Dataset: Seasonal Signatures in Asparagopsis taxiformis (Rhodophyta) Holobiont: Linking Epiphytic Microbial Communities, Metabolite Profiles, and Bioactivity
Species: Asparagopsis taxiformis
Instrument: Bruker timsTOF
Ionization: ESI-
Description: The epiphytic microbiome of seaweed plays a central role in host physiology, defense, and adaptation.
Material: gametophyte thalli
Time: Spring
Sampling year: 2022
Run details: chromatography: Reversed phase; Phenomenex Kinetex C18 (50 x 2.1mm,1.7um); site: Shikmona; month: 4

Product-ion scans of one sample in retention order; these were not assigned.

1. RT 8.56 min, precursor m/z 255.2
strong (>30%): 255.2
medium (5-30%): 118.9

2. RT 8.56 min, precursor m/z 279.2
strong (>30%): 279.2

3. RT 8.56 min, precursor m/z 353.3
strong (>30%): 353.3
medium (5-30%): 335.3

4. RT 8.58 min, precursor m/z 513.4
strong (>30%): 513.4
medium (5-30%): 126.9 139.1 425.1 469.2

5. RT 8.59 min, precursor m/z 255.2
strong (>30%): 255.2
medium (5-30%): 254.2 255.2

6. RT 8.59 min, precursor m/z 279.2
strong (>30%): 279.2

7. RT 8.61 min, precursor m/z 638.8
strong (>30%): 126.9

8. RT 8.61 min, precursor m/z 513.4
strong (>30%): 126.9 513.4
medium (5-30%): 469.2

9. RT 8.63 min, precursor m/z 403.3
strong (>30%): 403.3
medium (5-30%): 126.9 329.3

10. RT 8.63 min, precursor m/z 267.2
strong (>30%): 267.2

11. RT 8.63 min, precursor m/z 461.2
strong (>30%): 126.9 139.0 195.0 301.2 315.2 443.2 461.2

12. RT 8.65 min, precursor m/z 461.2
strong (>30%): 126.9 195.0 380.2 399.2 461.2

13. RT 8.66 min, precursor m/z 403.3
strong (>30%): 302.2 403.3

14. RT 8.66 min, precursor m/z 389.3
strong (>30%): 327.2 329.3

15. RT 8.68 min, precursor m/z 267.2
strong (>30%): 267.2

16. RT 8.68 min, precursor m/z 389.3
strong (>30%): 268.3

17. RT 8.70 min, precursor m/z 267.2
strong (>30%): 267.2

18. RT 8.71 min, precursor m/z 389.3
strong (>30%): 227.2

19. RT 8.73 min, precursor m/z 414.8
strong (>30%): 332.9 334.9
medium (5-30%): 126.9 333.9 334.9

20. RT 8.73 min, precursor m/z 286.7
strong (>30%): 126.5 227.2 241.2

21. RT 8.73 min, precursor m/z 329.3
strong (>30%): 329.3
medium (5-30%): 313.3
weak (<5%): 221.2

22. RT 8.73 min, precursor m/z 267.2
strong (>30%): 267.2

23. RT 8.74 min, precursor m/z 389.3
strong (>30%): 329.3

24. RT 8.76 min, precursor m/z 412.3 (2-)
strong (>30%): 330.9 332.9 334.9
medium (5-30%): 332.9 333.9 334.9 369.3 409.3 410.3

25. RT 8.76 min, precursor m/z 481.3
strong (>30%): 409.3
medium (5-30%): 126.9 389.3 408.3 410.3 421.3 481.3

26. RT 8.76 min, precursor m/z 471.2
strong (>30%): 299.2 299.2 300.2 391.3 410.3
medium (5-30%): 112.0 113.0 389.2

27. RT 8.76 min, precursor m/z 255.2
strong (>30%): 255.2
medium (5-30%): 254.2

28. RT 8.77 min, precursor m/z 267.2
strong (>30%): 267.2
medium (5-30%): 206.2

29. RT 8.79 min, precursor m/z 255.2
strong (>30%): 255.2

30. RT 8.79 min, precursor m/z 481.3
strong (>30%): 409.3 410.3
medium (5-30%): 126.9 312.3 481.3

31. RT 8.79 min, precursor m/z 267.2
strong (>30%): 267.2

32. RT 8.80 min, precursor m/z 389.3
strong (>30%): 291.2

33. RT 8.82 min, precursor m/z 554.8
strong (>30%): 126.9 134.9

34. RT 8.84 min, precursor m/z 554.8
strong (>30%): 126.9 446.2

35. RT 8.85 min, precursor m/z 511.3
strong (>30%): 511.3
medium (5-30%): 126.9

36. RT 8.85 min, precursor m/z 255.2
strong (>30%): 255.2

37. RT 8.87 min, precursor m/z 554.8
strong (>30%): 126.9 323.5

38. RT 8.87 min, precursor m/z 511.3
strong (>30%): 126.9 511.3
medium (5-30%): 255.2 314.2

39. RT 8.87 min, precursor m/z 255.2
strong (>30%): 255.2
weak (<5%): 237.2 255.3

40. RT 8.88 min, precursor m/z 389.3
strong (>30%): 389.2

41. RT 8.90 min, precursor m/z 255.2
strong (>30%): 255.2
weak (<5%): 237.2 255.3

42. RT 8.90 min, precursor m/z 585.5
strong (>30%): 255.2
medium (5-30%): 256.2

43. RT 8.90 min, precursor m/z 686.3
strong (>30%): 126.9
medium (5-30%): 116.9 255.2 407.3 641.6 642.6

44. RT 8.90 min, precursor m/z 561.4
strong (>30%): 255.2
medium (5-30%): 256.2
weak (<5%): 305.2 305.2

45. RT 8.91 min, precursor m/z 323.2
strong (>30%): 255.2

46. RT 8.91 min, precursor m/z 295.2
strong (>30%): 237.3 255.2

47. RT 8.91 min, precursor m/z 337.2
strong (>30%): 255.2

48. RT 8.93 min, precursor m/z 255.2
strong (>30%): 255.2
weak (<5%): 237.2 255.3

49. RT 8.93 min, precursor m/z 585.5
strong (>30%): 255.2
medium (5-30%): 256.2

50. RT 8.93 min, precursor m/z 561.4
strong (>30%): 255.2
medium (5-30%): 256.2 305.2
weak (<5%): 303.2

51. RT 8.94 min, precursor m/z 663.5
strong (>30%): 255.2 407.3
medium (5-30%): 126.9 256.2 257.2 408.3 617.5
weak (<5%): 102.2 409.3 601.4

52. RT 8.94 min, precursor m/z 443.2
strong (>30%): 113.0

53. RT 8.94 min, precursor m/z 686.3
strong (>30%): 126.9 255.2
medium (5-30%): 228.8 275.2 305.0 312.3 641.6

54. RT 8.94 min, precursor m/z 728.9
strong (>30%): 126.9 255.2
medium (5-30%): 256.2 473.4

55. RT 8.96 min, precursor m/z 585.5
strong (>30%): 255.2
medium (5-30%): 256.2

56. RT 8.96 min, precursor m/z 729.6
strong (>30%): 126.9 255.2
medium (5-30%): 256.2
weak (<5%): 473.4

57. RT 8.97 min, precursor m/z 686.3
strong (>30%): 126.9 255.2 256.2 413.0 641.6

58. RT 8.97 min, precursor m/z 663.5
strong (>30%): 255.2 407.3
medium (5-30%): 126.9 256.2 408.3 617.5
weak (<5%): 116.9 153.0 257.2 407.3 409.3 601.5 603.5

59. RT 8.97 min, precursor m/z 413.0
strong (>30%): 349.2 365.2 365.2 413.0

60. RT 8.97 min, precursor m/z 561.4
strong (>30%): 255.2
medium (5-30%): 256.2 305.2
weak (<5%): 126.9 303.2

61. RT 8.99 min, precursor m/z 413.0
strong (>30%): 255.2 413.0

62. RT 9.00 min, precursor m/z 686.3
strong (>30%): 126.9 255.2 641.6 642.6
medium (5-30%): 312.3 614.0 686.4

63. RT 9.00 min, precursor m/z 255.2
strong (>30%): 255.2
weak (<5%): 237.2
